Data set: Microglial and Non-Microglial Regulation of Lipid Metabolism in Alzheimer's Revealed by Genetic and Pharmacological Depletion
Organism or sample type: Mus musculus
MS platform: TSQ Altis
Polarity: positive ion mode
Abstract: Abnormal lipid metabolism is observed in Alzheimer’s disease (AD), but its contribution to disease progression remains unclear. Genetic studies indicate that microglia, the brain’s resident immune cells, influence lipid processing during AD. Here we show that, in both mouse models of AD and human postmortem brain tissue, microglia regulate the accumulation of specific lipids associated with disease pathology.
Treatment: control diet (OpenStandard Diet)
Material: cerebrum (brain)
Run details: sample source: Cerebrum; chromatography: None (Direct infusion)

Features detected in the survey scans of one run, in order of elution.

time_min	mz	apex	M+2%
0.63	594.6	1.8e5	-
0.65	891.2	2.0e5	-
0.65	689.0	1.9e5	-
0.65	582.7	1.6e5	-
0.65	586.2	1.4e5	-
0.65	988.3	1.2e5	-
0.65	987.6	1.1e5	-
0.67	895.5	2.0e5	-
0.67	941.5	2.0e5	-
0.67	530.6	1.9e5	-
0.67	616.9	1.8e5	-
0.67	642.1	1.7e5	-
0.67	617.8	1.7e5	-
0.67	571.3	1.3e5	-
0.67	515.3	1.3e5	-
0.67	853.0	1.3e5	-
0.67	569.8	1.1e5	-
0.68	851.7	2.1e5	-
0.68	922.6	2.1e5	-
0.68	894.6	2.0e5	-
0.68	893.5	2.0e5	-
0.68	577.0	1.9e5	-
0.68	935.8	1.9e5	-
0.68	615.1	1.9e5	-
0.68	573.8	1.9e5	-
0.68	937.3	1.7e5	-
0.68	564.6	1.4e5	-
0.68	665.6	1.4e5	-
0.68	671.7	1.4e5	-
0.68	567.8	8.9e4	-
0.68	526.6	7.6e4	-
0.70	960.1	2.1e5	-
0.70	962.1	2.1e5	-
0.70	509.4	1.9e5	-
0.70	613.9	1.7e5	-
0.70	566.2	1.5e5	-
0.70	519.2	1.0e5	-
0.70	521.6	9.0e4	-
0.72	951.7	2.0e5	-
0.72	950.7	2.0e5	-
